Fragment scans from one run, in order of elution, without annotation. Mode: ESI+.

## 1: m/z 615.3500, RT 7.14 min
610.3918(1%)
615.3461(100%)

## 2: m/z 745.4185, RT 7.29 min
122.0708(1%)
745.4185(100%)

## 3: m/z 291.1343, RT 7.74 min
138.0912(6%)
154.0497(9%)
228.1017(18%)
242.1048(6%)
243.1125(7%)
245.1285(11%)
246.1123(11%)
273.1235(12%)
274.1069(8%)
291.1306(100%)

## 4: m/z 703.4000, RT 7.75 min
702.3954(100%)
703.3979(62%)

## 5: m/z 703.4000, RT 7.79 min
702.3954(100%)
703.3976(62%)

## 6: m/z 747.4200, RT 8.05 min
561.1348(1%)
747.4240(100%)

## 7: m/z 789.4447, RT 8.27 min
789.4446(100%)

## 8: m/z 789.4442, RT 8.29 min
789.4451(100%)

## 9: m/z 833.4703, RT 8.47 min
122.0711(1%)
833.4700(100%)

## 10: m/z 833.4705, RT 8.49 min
833.4706(100%)

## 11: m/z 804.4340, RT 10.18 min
86.0961(34%)
173.1277(7%)
202.1073(59%)
212.1405(7%)
230.1021(100%)
240.1336(17%)
287.1238(49%)
346.1608(20%)
356.1453(68%)
374.1554(22%)

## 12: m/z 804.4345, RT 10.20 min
86.0962(31%)
202.1074(57%)
205.1192(7%)
212.1400(7%)
230.1023(100%)
240.1343(16%)
287.1239(49%)
346.1618(15%)
356.1454(59%)
374.1558(22%)

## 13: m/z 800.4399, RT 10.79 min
86.0963(23%)
145.0595(5%)
198.1125(65%)
201.1213(5%)
226.1074(72%)
283.1288(50%)
342.1660(36%)
352.1503(100%)
370.1599(20%)
437.2337(7%)

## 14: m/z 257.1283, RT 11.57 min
184.1120(8%)
200.0939(8%)
201.1387(9%)
212.1069(24%)
214.1076(6%)
228.0890(39%)
229.0984(36%)
229.1334(100%)
242.1049(52%)
257.1295(81%)

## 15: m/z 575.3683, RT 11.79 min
98.0953(4%)
110.0963(6%)
152.1423(4%)
469.3031(5%)
487.3089(4%)
515.2511(3%)
521.3350(5%)
539.3468(39%)
557.3580(100%)
575.3633(71%)

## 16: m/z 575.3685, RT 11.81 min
98.0957(5%)
110.0956(5%)
123.0797(4%)
124.1115(4%)
469.3027(6%)
515.2505(5%)
521.3372(8%)
539.3465(41%)
557.3573(100%)
575.3641(67%)

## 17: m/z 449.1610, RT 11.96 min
238.9999(30%)
264.0076(7%)
279.0300(4%)
305.0989(18%)
335.0922(4%)
351.0524(25%)
377.1199(17%)
413.1436(3%)
431.1554(4%)
449.1603(100%)

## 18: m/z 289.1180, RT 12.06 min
107.0852(7%)
125.0959(10%)
229.1579(8%)
231.1372(6%)
243.1130(32%)
247.1686(9%)
261.1236(19%)
271.1075(57%)
271.1691(11%)
289.1210(100%)

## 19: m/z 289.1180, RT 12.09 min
107.0850(4%)
203.1182(7%)
229.0976(4%)
243.1131(33%)
243.1731(3%)
247.1690(3%)
261.1235(17%)
271.1079(57%)
271.1675(7%)
289.1208(100%)

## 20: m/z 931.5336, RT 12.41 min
86.0963(26%)
198.1128(37%)
216.1230(50%)
226.1074(45%)
240.1339(34%)
244.1178(79%)
283.1280(30%)
301.1378(28%)
352.1505(100%)
370.1624(41%)

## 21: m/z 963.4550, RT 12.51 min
127.0390(5%)
161.0708(7%)
205.0972(20%)
249.0868(11%)
309.1096(6%)
353.1340(9%)
395.1826(6%)
547.3365(9%)
565.3477(24%)
583.3585(100%)

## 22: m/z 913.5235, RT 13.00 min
86.0961(14%)
173.1268(5%)
198.1120(48%)
226.1071(54%)
283.1284(45%)
342.1655(32%)
352.1497(100%)
370.1599(23%)
437.2365(6%)
465.2352(7%)

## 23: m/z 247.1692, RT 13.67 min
81.0697(27%)
131.0855(40%)
155.0854(53%)
157.1011(64%)
159.1167(68%)
169.1010(32%)
199.1480(54%)
211.1480(100%)
229.1584(52%)
247.1660(68%)

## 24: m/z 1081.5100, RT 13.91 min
85.0282(4%)
127.0387(5%)
161.0708(5%)
205.0970(8%)
549.3469(4%)
550.3558(6%)
551.3594(7%)
567.3627(72%)
568.3661(100%)
569.3687(90%)

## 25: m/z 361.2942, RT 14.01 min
107.0851(60%)
119.0853(49%)
123.0792(57%)
143.0855(78%)
145.1015(66%)
195.1183(72%)
211.1113(49%)
285.0914(62%)
301.1801(100%)
315.1959(61%)

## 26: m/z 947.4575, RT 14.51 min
115.0385(4%)
127.0389(4%)
133.0492(4%)
161.0707(7%)
162.0787(4%)
205.0967(13%)
249.0864(7%)
549.3517(15%)
567.3627(100%)
568.3665(15%)

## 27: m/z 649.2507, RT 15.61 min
336.1197(100%)
430.9348(4%)
505.3331(20%)
577.3576(27%)

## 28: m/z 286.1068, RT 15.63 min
263.3237(25%)
268.0968(100%)
268.1731(26%)

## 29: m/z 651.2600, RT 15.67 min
179.3047(1%)
336.1203(62%)
337.1235(100%)
338.1261(60%)

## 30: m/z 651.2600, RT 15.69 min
309.0919(3%)
336.1202(72%)
337.1237(100%)
338.1261(66%)

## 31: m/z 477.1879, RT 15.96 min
182.1173(5%)
199.1439(17%)
217.1550(7%)
248.1654(6%)
304.2270(4%)
321.2532(5%)
347.1969(6%)
361.1046(95%)
403.2587(5%)
477.1883(100%)

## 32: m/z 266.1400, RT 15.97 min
192.1374(1%)
196.0601(44%)
224.0914(100%)

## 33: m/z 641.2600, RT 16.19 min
165.9839(4%)
223.1063(3%)
329.3064(3%)
477.9169(4%)
553.2432(22%)
579.2610(4%)
581.2384(100%)
582.2419(7%)
589.8074(3%)
641.2584(66%)

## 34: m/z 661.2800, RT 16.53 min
487.2242(36%)
501.2418(44%)
502.2468(29%)
529.2726(33%)
539.2520(26%)
557.2643(27%)
573.2650(32%)
574.2680(100%)
583.2444(20%)
601.2546(53%)

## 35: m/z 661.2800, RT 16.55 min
487.2259(32%)
501.2411(37%)
502.2473(32%)
513.2343(22%)
529.2720(45%)
539.2556(35%)
557.2649(32%)
573.2633(28%)
574.2680(100%)
601.2545(56%)

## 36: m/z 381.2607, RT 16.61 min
127.0365(5%)
129.0521(4%)
275.1973(1%)
277.2139(2%)
319.2243(3%)
321.2400(4%)
353.1747(3%)
365.1752(2%)
366.1801(4%)
381.2578(100%)

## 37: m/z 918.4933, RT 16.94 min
333.1418(59%)
398.2062(28%)
404.2159(25%)
443.2624(83%)
451.2671(34%)
497.2733(28%)
543.2781(100%)
564.3525(33%)
608.3425(38%)
761.4189(26%)

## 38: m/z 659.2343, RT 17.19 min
451.2117(12%)
493.2226(23%)
509.1776(100%)
510.2250(30%)
519.1996(20%)
537.2115(38%)
542.2139(32%)
554.2142(100%)
581.2008(30%)
599.2125(16%)

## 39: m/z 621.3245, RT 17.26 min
204.0985(28%)
351.1668(45%)
379.1594(13%)
397.1717(40%)
434.2410(28%)
462.2354(30%)
464.2515(28%)
490.2304(61%)
508.2406(100%)
621.3296(20%)

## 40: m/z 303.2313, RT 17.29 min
95.0852(37%)
109.1009(38%)
123.1166(33%)
125.0593(33%)
133.1013(31%)
257.1908(31%)
257.2259(39%)
285.1891(33%)
285.2199(50%)
303.2280(100%)

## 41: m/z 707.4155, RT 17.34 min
198.0533(6%)
207.1355(6%)
385.1876(5%)
496.2562(7%)
550.3007(11%)
563.3753(72%)
564.3200(9%)
635.3947(100%)
663.3820(5%)
707.4232(27%)

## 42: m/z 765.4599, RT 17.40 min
179.2200(6%)
566.6606(5%)
621.4152(66%)
693.4374(100%)
765.4573(27%)

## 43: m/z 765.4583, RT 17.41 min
122.8827(5%)
139.0748(5%)
236.0483(5%)
249.2429(5%)
443.2585(6%)
577.5018(5%)
621.4163(63%)
625.4549(5%)
693.4380(100%)
765.4604(36%)

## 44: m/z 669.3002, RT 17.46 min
237.0727(6%)
295.1162(9%)
401.3173(2%)
410.1348(2%)
509.2330(20%)
553.1761(4%)
553.2612(75%)
554.1622(3%)
652.4977(3%)
669.3002(100%)

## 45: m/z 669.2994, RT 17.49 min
236.0571(3%)
237.0731(7%)
241.8943(3%)
295.1133(9%)
341.3166(3%)
423.1954(3%)
479.0527(3%)
509.2363(22%)
553.2604(71%)
669.2997(100%)

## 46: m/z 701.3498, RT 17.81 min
186.2216(24%)
187.2241(7%)
349.1594(5%)
359.1826(100%)
365.1539(6%)
389.1890(6%)
393.1471(5%)
639.3538(18%)
657.3594(50%)
701.3482(56%)

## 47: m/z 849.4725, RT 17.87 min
330.1759(13%)
361.1717(13%)
380.1934(30%)
398.2048(31%)
432.2469(100%)
511.2862(27%)
579.3171(20%)
625.3152(13%)
718.3769(21%)
736.3890(29%)

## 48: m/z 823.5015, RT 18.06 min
76.1019(5%)
246.7334(7%)
307.0762(5%)
333.7787(9%)
389.2499(9%)
564.9612(5%)
666.0317(6%)
679.4619(62%)
751.4811(100%)
823.4984(31%)

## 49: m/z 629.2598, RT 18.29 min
455.2073(37%)
469.2227(39%)
470.2297(46%)
497.2578(38%)
507.2382(52%)
525.2490(35%)
542.2515(100%)
543.2552(35%)
551.2282(41%)
569.2386(50%)

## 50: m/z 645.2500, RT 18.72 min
471.1933(32%)
485.2093(42%)
486.2184(23%)
513.2391(53%)
523.2243(43%)
541.2357(38%)
557.2318(34%)
558.2371(100%)
567.2125(21%)
585.2239(31%)

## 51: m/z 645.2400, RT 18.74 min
471.1941(25%)
485.2098(48%)
486.2169(25%)
513.2412(54%)
523.2244(51%)
541.2354(32%)
557.2335(40%)
558.2374(100%)
567.2119(24%)
585.2226(33%)

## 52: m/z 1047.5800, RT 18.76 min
398.1062(7%)
400.7340(8%)
504.2705(8%)
675.7158(10%)
761.9477(8%)
771.4410(13%)
772.4361(18%)
773.4311(16%)
997.5456(38%)
1015.5515(100%)

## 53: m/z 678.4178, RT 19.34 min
89.0593(7%)
184.0735(13%)
201.0350(5%)
203.1036(8%)
247.2055(5%)
291.2311(6%)
346.2717(67%)
398.1759(16%)
516.3624(8%)
678.4188(100%)

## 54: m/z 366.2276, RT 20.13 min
268.2562(1%)
282.1047(1%)
325.1995(5%)
343.2116(100%)
361.2220(31%)
366.2251(7%)

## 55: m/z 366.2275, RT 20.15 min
87.0390(2%)
95.0971(2%)
117.0371(2%)
214.9999(2%)
247.0808(2%)
278.0261(2%)
325.1998(4%)
343.2116(100%)
361.2223(30%)
366.2319(5%)

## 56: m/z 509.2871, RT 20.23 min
140.9642(3%)
191.0938(4%)
313.1765(5%)
339.1920(5%)
381.2038(16%)
385.2802(7%)
429.3050(12%)
465.2957(6%)
503.9963(4%)
509.2828(100%)

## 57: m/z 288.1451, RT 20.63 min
173.0271(30%)
175.0425(100%)
187.0426(63%)
189.0583(74%)
191.0373(75%)
193.0530(94%)
205.0527(12%)
209.0478(72%)
216.0701(14%)
288.1466(28%)

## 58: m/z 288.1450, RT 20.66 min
173.0255(13%)
175.0423(69%)
187.0420(30%)
189.0573(29%)
191.0371(44%)
191.1211(15%)
193.0536(59%)
209.0475(39%)
273.1227(22%)
288.1474(100%)

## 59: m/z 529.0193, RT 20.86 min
91.0541(14%)
166.0775(100%)
168.9647(72%)
170.9627(67%)
219.1164(11%)
222.1039(14%)
244.9960(93%)
246.9938(93%)
265.1221(14%)
283.1323(39%)

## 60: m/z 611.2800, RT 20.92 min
478.2285(15%)
487.2413(32%)
505.2497(14%)
517.2488(44%)
533.2457(100%)
551.2557(30%)
552.2642(37%)
561.2399(59%)
593.2682(37%)
611.2724(31%)

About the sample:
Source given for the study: environmental samples
Mass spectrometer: Q Exactive
Preparation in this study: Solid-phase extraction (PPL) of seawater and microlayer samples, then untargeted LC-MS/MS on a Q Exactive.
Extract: solid-phase extraction (PPL)
Material: dissolved organic matter
Setting: seaspray mesocosm
Project: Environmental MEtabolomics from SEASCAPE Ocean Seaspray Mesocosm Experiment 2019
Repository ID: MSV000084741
